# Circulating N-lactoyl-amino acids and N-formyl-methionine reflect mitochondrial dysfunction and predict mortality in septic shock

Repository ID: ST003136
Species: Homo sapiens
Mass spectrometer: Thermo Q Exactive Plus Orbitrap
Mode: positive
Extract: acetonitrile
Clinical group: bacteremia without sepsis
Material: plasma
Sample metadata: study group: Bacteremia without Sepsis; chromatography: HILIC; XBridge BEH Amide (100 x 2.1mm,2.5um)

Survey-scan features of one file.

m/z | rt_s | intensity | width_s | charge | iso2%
425.189 | 202 | 5.6e5 | 8 | - | -
543.150 | 203 | 9.4e5 | 14 | 1 | -
167.070 | 203 | 1.9e5 | 6 | - | -
165.091 | 203 | 1.1e5 | 9 | - | -
292.154 | 203 | 7.5e4 | 8 | - | -
180.088 | 204 | 1.2e6 | 8 | 1 | -
142.086 | 204 | 7.5e5 | 9 | - | -
282.160 | 204 | 6.2e5 | 12 | 1 | -
358.149 | 204 | 2.2e5 | 32 | - | -
269.074 | 204 | 2.1e5 | 8 | - | -
134.081 | 204 | 2.0e5 | 7 | - | -
102.066 | 204 | 1.8e5 | 22 | - | -
786.599 | 204 | 1.0e5 | 12 | - | -
514.212 | 204 | 8.9e4 | 17 | - | -
127.039 | 205 | 3.8e5 | 8 | - | -
157.061 | 205 | 2.9e5 | 8 | - | -
272.185 | 205 | 2.7e5 | 13 | - | -
152.107 | 205 | 2.0e5 | 9 | - | -
324.129 | 205 | 1.5e5 | 8 | - | -
155.081 | 205 | 1.0e5 | 11 | - | -
152.057 | 205 | 1.0e5 | 8 | - | -
229.082 | 207 | 7.5e5 | 9 | - | -
133.049 | 207 | 4.8e5 | 7 | - | -
501.202 | 207 | 4.5e5 | 8 | 1 | -
160.133 | 207 | 4.0e5 | 7 | - | -
181.060 | 207 | 3.2e5 | 11 | - | -
211.071 | 207 | 3.1e5 | 8 | - | -
156.077 | 207 | 2.5e5 | 9 | - | -
114.127 | 207 | 2.0e5 | 8 | - | -
220.137 | 207 | 1.3e5 | 7 | - | -
296.134 | 207 | 1.3e5 | 7 | - | -
585.270 | 207 | 1.3e5 | 8 | - | -
314.232 | 207 | 1.0e5 | 6 | - | -
351.066 | 207 | 1.0e5 | 6 | - | -
200.128 | 207 | 8.7e4 | 10 | - | -
121.040 | 207 | 7.8e4 | 7 | - | -
100.112 | 208 | 1.1e6 | 6 | - | -
182.117 | 208 | 4.5e5 | 5 | - | -
257.149 | 208 | 4.0e5 | 9 | 1 | -
97.028 | 208 | 2.9e5 | 12 | - | -
251.102 | 208 | 1.6e5 | 7 | - | -
278.069 | 208 | 8.5e4 | 7 | - | -
201.087 | 209 | 8.0e5 | 8 | 1 | -
137.071 | 209 | 7.5e5 | 36 | - | -
139.050 | 209 | 6.2e5 | 10 | - | -
224.128 | 209 | 5.1e5 | 11 | 1 | 19
251.139 | 209 | 3.4e5 | 11 | - | -
125.163 | 209 | 3.2e5 | 5 | - | -
454.091 | 209 | 3.0e5 | 11 | - | -
159.051 | 209 | 2.8e5 | 8 | - | -
111.055 | 209 | 2.5e5 | 17 | - | -
127.073 | 209 | 2.5e5 | 8 | - | -
122.023 | 209 | 1.3e5 | 7 | - | -
176.128 | 209 | 1.2e5 | 5 | - | -
159.065 | 209 | 1.0e5 | 11 | - | -
269.149 | 209 | 8.0e4 | 7 | - | -
98.071 | 210 | 7.0e5 | 7 | - | -
211.117 | 210 | 3.3e5 | 10 | - | -
665.245 | 210 | 2.9e5 | 6 | 1 | -
143.081 | 210 | 2.3e5 | 8 | - | -
188.092 | 210 | 2.2e5 | 13 | - | -
163.060 | 210 | 1.4e5 | 11 | - | -
164.092 | 210 | 1.4e5 | 27 | - | -
145.049 | 210 | 1.0e5 | 12 | - | -
141.055 | 210 | 9.7e4 | 8 | - | -
286.076 | 210 | 7.4e4 | 17 | - | -
377.145 | 213 | 8.5e5 | 10 | 1 | -
206.102 | 213 | 4.3e5 | 11 | - | -
149.071 | 213 | 3.2e5 | 14 | - | -
228.032 | 213 | 2.5e5 | 17 | - | -
553.058 | 213 | 1.8e5 | 20 | - | -
603.292 | 213 | 1.5e5 | 5 | - | -
103.021 | 213 | 1.1e5 | 8 | - | -
207.049 | 213 | 1.0e5 | 11 | - | -
245.149 | 213 | 1.0e5 | 13 | - | -
200.092 | 213 | 9.7e4 | 11 | - | -
285.026 | 213 | 9.3e4 | 10 | - | -
110.071 | 213 | 8.1e4 | 16 | - | -
583.255 | 214 | 8.3e5 | 7 | - | -
133.032 | 214 | 6.0e5 | 10 | - | -
154.072 | 214 | 5.6e5 | 10 | - | -
298.114 | 214 | 5.4e5 | 8 | 1 | -
334.092 | 214 | 2.4e5 | 19 | 1 | -
369.129 | 214 | 2.3e5 | 21 | - | -
199.082 | 214 | 2.0e5 | 17 | - | -
99.044 | 214 | 1.9e5 | 18 | - | -
102.128 | 214 | 1.6e5 | 7 | - | -
581.308 | 214 | 1.3e5 | 6 | - | -
582.245 | 214 | 1.3e5 | 11 | - | -
254.123 | 214 | 9.2e4 | 12 | - | -
599.318 | 214 | 8.0e4 | 6 | - | -
115.021 | 214 | 7.7e4 | 11 | - | -
95.024 | 214 | 7.6e4 | 11 | - | -
182.067 | 215 | 8.3e5 | 10 | - | -
231.113 | 215 | 4.0e5 | 10 | 1 | -
99.055 | 215 | 2.5e5 | 38 | - | -
295.122 | 215 | 2.4e5 | 5 | - | -
244.093 | 215 | 2.0e5 | 10 | - | -
140.082 | 215 | 1.7e5 | 5 | - | -
182.052 | 215 | 1.3e5 | 8 | - | -
397.044 | 215 | 1.3e5 | 19 | - | -
609.363 | 215 | 1.2e5 | 11 | 1 | -
607.347 | 215 | 1.1e5 | 7 | - | -
341.044 | 215 | 9.2e4 | 17 | - | -
374.253 | 215 | 8.9e4 | 11 | - | -
88.063 | 215 | 7.7e4 | 19 | - | -
83.049 | 216 | 1.0e6 | 13 | 1 | -
119.070 | 216 | 9.4e5 | 8 | 1 | -
137.081 | 216 | 7.6e5 | 8 | - | -
197.128 | 216 | 6.9e5 | 8 | 1 | -
167.091 | 216 | 5.2e5 | 10 | - | -
281.140 | 216 | 5.1e5 | 8 | 1 | -
133.043 | 216 | 3.8e5 | 6 | - | -
227.175 | 216 | 3.4e5 | 6 | - | -
156.011 | 216 | 3.2e5 | 8 | - | -
412.080 | 216 | 3.2e5 | 7 | - | -
108.044 | 216 | 2.6e5 | 16 | - | -
257.077 | 216 | 2.3e5 | 8 | - | -
206.045 | 216 | 2.0e5 | 8 | - | -
192.069 | 216 | 1.5e5 | 13 | - | -
710.070 | 216 | 1.3e5 | 18 | - | -
280.144 | 216 | 1.3e5 | 7 | - | -
169.133 | 216 | 1.0e5 | 11 | - | -
401.341 | 216 | 1.0e5 | 8 | - | -
184.118 | 216 | 9.4e4 | 8 | - | -
73.065 | 216 | 9.4e4 | 7 | - | -
93.057 | 216 | 7.9e4 | 11 | - | -
91.054 | 217 | 5.2e5 | 11 | - | -
241.054 | 217 | 2.4e5 | 11 | - | -
509.334 | 217 | 1.1e5 | 5 | - | -
245.119 | 217 | 8.3e4 | 5 | - | -
284.095 | 219 | 4.0e5 | 6 | - | -
346.085 | 219 | 2.0e5 | 6 | - | -
303.100 | 219 | 1.8e5 | 6 | - | -
458.347 | 219 | 1.6e5 | 5 | - | -
344.134 | 219 | 1.6e5 | 7 | - | -
283.007 | 219 | 1.6e5 | 7 | - | -
158.081 | 219 | 1.3e5 | 20 | - | -
255.104 | 219 | 1.2e5 | 8 | - | -
283.108 | 219 | 1.1e5 | 10 | - | -
251.114 | 219 | 9.2e4 | 7 | - | -
432.310 | 220 | 1.2e6 | 6 | 1 | -
149.023 | 220 | 1.1e6 | 7 | - | -
147.065 | 220 | 1.0e6 | 13 | 1 | -
478.197 | 220 | 7.0e5 | 10 | 1 | -
449.337 | 220 | 6.4e5 | 5 | - | -
129.055 | 220 | 5.9e5 | 14 | - | -
301.139 | 220 | 5.3e5 | 11 | - | -
472.171 | 220 | 4.3e5 | 7 | - | -
143.107 | 220 | 4.2e5 | 6 | - | -
442.155 | 220 | 3.9e5 | 21 | 1 | -
167.034 | 220 | 3.4e5 | 6 | - | -
454.292 | 220 | 2.7e5 | 6 | - | -
254.102 | 220 | 2.5e5 | 14 | - | -
309.133 | 220 | 2.3e5 | 5 | - | -
630.421 | 220 | 2.3e5 | 10 | 1 | -
407.118 | 220 | 1.9e5 | 18 | - | -
450.321 | 220 | 1.6e5 | 6 | - | -
383.331 | 220 | 1.5e5 | 10 | - | -
207.149 | 220 | 1.4e5 | 5 | - | -
285.005 | 220 | 1.4e5 | 8 | - | -
161.117 | 220 | 1.4e5 | 6 | - | -
181.072 | 220 | 1.2e5 | 11 | - | -
226.107 | 220 | 1.1e5 | 13 | - | -
326.160 | 220 | 9.6e4 | 6 | - | -
466.208 | 220 | 8.6e4 | 6 | - | -
199.144 | 220 | 8.2e4 | 6 | - | -
337.050 | 220 | 7.8e4 | 8 | - | -
100.051 | 221 | 1.5e6 | 8 | - | -
446.053 | 221 | 1.4e6 | 20 | - | -
464.191 | 221 | 1.2e6 | 8 | 1 | -
158.154 | 221 | 6.0e5 | 5 | - | -
497.059 | 221 | 5.9e5 | 13 | - | -
207.113 | 221 | 5.2e5 | 10 | - | -
111.044 | 221 | 4.1e5 | 16 | - | -
707.075 | 221 | 3.8e5 | 23 | - | -
332.243 | 221 | 3.2e5 | 11 | - | -
181.037 | 221 | 2.5e5 | 25 | - | -
552.059 | 221 | 2.4e5 | 21 | - | -
524.160 | 221 | 2.3e5 | 10 | - | -
319.165 | 221 | 2.2e5 | 7 | - | -
554.056 | 221 | 2.1e5 | 20 | 1 | 56
232.043 | 221 | 1.8e5 | 20 | - | -
145.032 | 221 | 1.6e5 | 16 | - | -
289.041 | 221 | 1.4e5 | 17 | - | -
354.175 | 221 | 1.4e5 | 6 | - | -
551.061 | 221 | 1.4e5 | 18 | - | -
230.046 | 221 | 1.4e5 | 21 | - | -
605.061 | 221 | 1.4e5 | 13 | - | -
279.134 | 221 | 1.4e5 | 5 | - | -
660.063 | 221 | 1.3e5 | 21 | - | -
142.061 | 221 | 1.1e5 | 18 | - | -
873.075 | 221 | 1.1e5 | 16 | - | -
607.059 | 221 | 1.1e5 | 23 | - | -
505.047 | 221 | 8.5e4 | 12 | - | -
136.076 | 222 | 1.4e6 | 6 | 1 | -
336.053 | 222 | 1.3e6 | 20 | - | -
444.056 | 222 | 1.2e6 | 23 | - | -
95.013 | 222 | 1.2e6 | 6 | - | -
88.087 | 222 | 1.0e6 | 6 | - | -
448.050 | 222 | 9.7e5 | 18 | - | -
342.044 | 222 | 9.1e5 | 20 | - | -
393.050 | 222 | 8.4e5 | 20 | - | -
391.053 | 222 | 8.3e5 | 21 | - | -
177.043 | 222 | 7.7e5 | 21 | - | -
179.040 | 222 | 7.7e5 | 21 | - | -
304.129 | 222 | 7.2e5 | 6 | - | -
499.056 | 222 | 6.7e5 | 23 | - | -
285.047 | 222 | 6.6e5 | 20 | - | -
124.039 | 222 | 5.2e5 | 7 | - | -
501.053 | 222 | 5.1e5 | 21 | - | -
442.059 | 222 | 4.7e5 | 21 | - | -
83.060 | 222 | 4.6e5 | 7 | - | -
287.044 | 222 | 4.6e5 | 19 | - | -
283.050 | 222 | 4.3e5 | 18 | - | -
166.086 | 222 | 4.1e5 | 7 | - | -
404.101 | 222 | 4.1e5 | 7 | - | -
171.076 | 222 | 4.1e5 | 6 | - | -
450.047 | 222 | 3.9e5 | 24 | - | -
389.056 | 222 | 3.6e5 | 20 | - | -
152.034 | 222 | 3.4e5 | 6 | - | -
134.060 | 222 | 3.1e5 | 8 | - | -
101.071 | 222 | 3.0e5 | 7 | - | -
378.176 | 222 | 2.9e5 | 13 | - | -
503.050 | 222 | 2.9e5 | 17 | - | -
219.113 | 222 | 2.8e5 | 6 | - | -
152.071 | 222 | 2.7e5 | 12 | - | -
295.129 | 222 | 2.7e5 | 9 | - | -
120.081 | 222 | 2.6e5 | 7 | - | -
694.383 | 222 | 2.4e5 | 5 | - | -
679.383 | 222 | 2.3e5 | 5 | - | -
344.041 | 222 | 2.3e5 | 18 | - | -
92.057 | 222 | 2.3e5 | 5 | - | -
721.054 | 222 | 2.3e5 | 17 | - | -
495.062 | 222 | 1.8e5 | 21 | - | -
412.305 | 222 | 1.7e5 | 5 | - | -
341.086 | 222 | 1.7e5 | 8 | - | -
102.055 | 222 | 1.7e5 | 13 | - | -
79.228 | 222 | 1.5e5 | 18 | - | -
220.097 | 222 | 1.5e5 | 6 | - | -
246.123 | 222 | 1.4e5 | 11 | - | -
550.061 | 222 | 1.4e5 | 24 | - | -
79.450 | 222 | 1.2e5 | 18 | - | -
79.006 | 222 | 1.2e5 | 19 | - | -
658.066 | 222 | 1.1e5 | 21 | - | -
874.073 | 222 | 1.0e5 | 12 | - | -
452.044 | 222 | 9.9e4 | 16 | - | -
445.053 | 222 | 8.7e4 | 20 | - | -
148.043 | 222 | 8.5e4 | 8 | - | -
182.081 | 223 | 1.5e6 | 8 | 1 | -
240.102 | 223 | 1.4e6 | 9 | 1 | -
74.096 | 223 | 1.0e6 | 7 | - | -
535.217 | 223 | 9.6e5 | 5 | 1 | -
266.115 | 223 | 5.6e5 | 8 | - | -
275.185 | 223 | 4.7e5 | 6 | - | -
126.022 | 223 | 4.3e5 | 7 | - | -
395.047 | 223 | 4.0e5 | 20 | - | -
319.128 | 223 | 3.2e5 | 6 | - | -
127.050 | 223 | 2.8e5 | 14 | - | -
239.164 | 223 | 2.6e5 | 7 | - | -
167.107 | 223 | 2.3e5 | 9 | - | -
76.039 | 223 | 2.2e5 | 15 | - | -
81.033 | 223 | 2.0e5 | 18 | - | -
165.055 | 223 | 1.9e5 | 8 | - | -
198.043 | 223 | 1.8e5 | 7 | - | -
221.190 | 223 | 1.8e5 | 6 | - | -
168.032 | 223 | 1.7e5 | 6 | - | -
123.092 | 223 | 1.6e5 | 6 | - | -
302.102 | 223 | 1.6e5 | 6 | - | -
128.045 | 223 | 1.5e5 | 17 | - | -
257.174 | 223 | 1.2e5 | 5 | - | -
169.122 | 223 | 1.1e5 | 15 | - | -
292.212 | 223 | 1.1e5 | 5 | - | -
128.107 | 223 | 1.1e5 | 15 | - | -
339.047 | 223 | 1.1e5 | 19 | - | -
159.076 | 223 | 9.9e4 | 11 | - | -
201.164 | 223 | 9.5e4 | 7 | - | -
209.103 | 223 | 9.0e4 | 8 | - | -
204.087 | 224 | 1.2e6 | 6 | - | -
224.092 | 224 | 1.1e6 | 6 | - | -
259.049 | 224 | 1.1e6 | 5 | - | -
170.117 | 224 | 8.8e5 | 5 | - | -
358.113 | 224 | 8.7e5 | 9 | 1 | -
301.118 | 224 | 7.8e5 | 17 | 1 | -
236.095 | 224 | 7.1e5 | 5 | - | -
157.061 | 224 | 5.9e5 | 5 | - | -
126.012 | 224 | 5.7e5 | 5 | - | -
114.055 | 224 | 5.2e5 | 8 | - | -
198.076 | 224 | 5.2e5 | 5 | - | -
447.092 | 224 | 3.7e5 | 7 | - | -
149.081 | 224 | 2.8e5 | 4 | - | -
160.097 | 224 | 2.8e5 | 5 | - | -
207.123 | 224 | 2.8e5 | 6 | - | -
285.123 | 224 | 2.6e5 | 14 | - | -
261.144 | 224 | 2.5e5 | 8 | - | -
188.128 | 224 | 2.3e5 | 5 | - | -
178.086 | 224 | 2.2e5 | 6 | - | -
164.037 | 224 | 2.2e5 | 8 | - | -
153.041 | 224 | 2.0e5 | 11 | - | -
190.107 | 224 | 2.0e5 | 8 | - | -
271.128 | 224 | 2.0e5 | 5 | - | -
108.081 | 224 | 1.9e5 | 9 | - | -
231.134 | 224 | 1.9e5 | 5 | - | -
146.081 | 224 | 1.8e5 | 7 | - | -
505.123 | 224 | 1.8e5 | 5 | - | -
142.123 | 224 | 1.7e5 | 5 | - | -
464.118 | 224 | 1.7e5 | 6 | - | -
488.096 | 224 | 1.7e5 | 4 | - | -
218.085 | 224 | 1.7e5 | 5 | - | -
262.111 | 224 | 1.7e5 | 6 | - | -
153.055 | 224 | 1.6e5 | 14 | - | -
271.060 | 224 | 1.6e5 | 5 | - | -
273.169 | 224 | 1.6e5 | 5 | - | -
648.159 | 224 | 1.5e5 | 5 | - | -
150.055 | 224 | 1.5e5 | 13 | - | -
235.108 | 224 | 1.5e5 | 9 | - | -
337.175 | 224 | 1.5e5 | 8 | - | -
98.060 | 224 | 1.5e5 | 26 | - | -
192.065 | 224 | 1.4e5 | 11 | - | -
183.065 | 224 | 1.4e5 | 9 | - | -
190.144 | 224 | 1.4e5 | 11 | - | -
221.154 | 224 | 1.3e5 | 5 | - | -
210.076 | 224 | 1.3e5 | 7 | - | -
185.117 | 224 | 1.2e5 | 12 | - | -
113.060 | 224 | 1.2e5 | 13 | - | -
130.086 | 224 | 1.2e5 | 38 | - | -
119.086 | 224 | 1.1e5 | 13 | - | -
120.011 | 224 | 1.1e5 | 19 | - | -
219.174 | 224 | 1.1e5 | 8 | - | -
596.250 | 224 | 1.1e5 | 7 | - | -
414.169 | 224 | 1.0e5 | 8 | - | -
205.061 | 224 | 9.0e4 | 12 | - | -
149.096 | 224 | 8.6e4 | 7 | - | -
303.232 | 224 | 8.2e4 | 5 | - | -
200.092 | 224 | 7.7e4 | 5 | - | -
266.139 | 226 | 1.1e6 | 12 | - | -
282.133 | 226 | 9.3e5 | 9 | 1 | -
125.071 | 226 | 8.0e5 | 9 | - | -
269.159 | 226 | 7.6e5 | 5 | - | -
255.097 | 226 | 7.4e5 | 5 | - | -
123.055 | 226 | 7.1e5 | 9 | - | -
183.069 | 226 | 7.0e5 | 9 | - | -
186.076 | 226 | 6.6e5 | 8 | - | -
182.048 | 226 | 5.9e5 | 5 | - | -
168.065 | 226 | 5.6e5 | 8 | 1 | -
390.267 | 226 | 5.4e5 | 6 | - | -
494.332 | 226 | 5.3e5 | 6 | 1 | -
170.970 | 226 | 4.9e5 | 7 | - | -
187.071 | 226 | 4.5e5 | 8 | - | -
416.112 | 226 | 4.2e5 | 7 | - | -
205.033 | 226 | 3.6e5 | 7 | - | -
283.263 | 226 | 3.6e5 | 7 | - | -
97.076 | 226 | 2.9e5 | 8 | - | -
258.170 | 226 | 2.9e5 | 11 | - | -
265.143 | 226 | 2.8e5 | 9 | - | -
223.044 | 226 | 2.7e5 | 7 | - | -
141.066 | 226 | 2.5e5 | 11 | - | -
405.129 | 226 | 2.3e5 | 12 | - | -
126.055 | 226 | 1.8e5 | 8 | - | -
145.067 | 226 | 1.7e5 | 8 | - | -
340.168 | 226 | 1.6e5 | 5 | - | -
519.215 | 226 | 1.5e5 | 6 | - | -
222.097 | 226 | 1.5e5 | 6 | - | -
172.097 | 226 | 1.4e5 | 14 | - | -
217.107 | 226 | 1.3e5 | 11 | - | -
153.091 | 226 | 1.2e5 | 5 | - | -
135.080 | 226 | 1.0e5 | 13 | - | -
165.091 | 226 | 7.6e4 | 19 | - | -
483.342 | 227 | 1.0e6 | 6 | 1 | -
412.284 | 227 | 7.4e5 | 6 | 1 | -
202.028 | 227 | 7.3e5 | 7 | - | -
281.140 | 227 | 5.8e5 | 5 | - | -
257.085 | 227 | 3.7e5 | 6 | - | -
181.043 | 227 | 3.7e5 | 6 | - | -
229.155 | 227 | 3.5e5 | 6 | - | -
527.049 | 227 | 2.9e5 | 5 | - | -
263.130 | 227 | 2.7e5 | 8 | - | -
139.050 | 227 | 2.0e5 | 9 | - | -
230.102 | 227 | 1.8e5 | 8 | - | -
298.166 | 227 | 1.7e5 | 5 | - | -
265.091 | 227 | 1.2e5 | 15 | - | -
81.070 | 227 | 1.2e5 | 15 | - | -
105.070 | 227 | 1.0e5 | 15 | - | -
347.170 | 228 | 1.2e6 | 5 | - | -
184.060 | 228 | 1.2e6 | 6 | - | -
153.127 | 228 | 1.1e6 | 6 | - | -
135.117 | 228 | 9.2e5 | 7 | 1 | -
311.149 | 228 | 9.2e5 | 6 | 1 | -
284.151 | 228 | 7.6e5 | 5 | - | -
84.056 | 228 | 6.7e5 | 7 | - | -
124.087 | 228 | 6.3e5 | 57 | - | -
325.103 | 228 | 6.2e5 | 5 | - | -
488.298 | 228 | 6.1e5 | 6 | 1 | -
107.086 | 228 | 5.7e5 | 7 | - | -
249.114 | 228 | 5.4e5 | 5 | - | -
633.255 | 228 | 4.5e5 | 6 | 1 | -
244.065 | 228 | 4.4e5 | 8 | - | -
149.071 | 228 | 3.9e5 | 7 | - | -
150.112 | 228 | 3.8e5 | 6 | - | -
329.159 | 228 | 3.4e5 | 6 | - | -
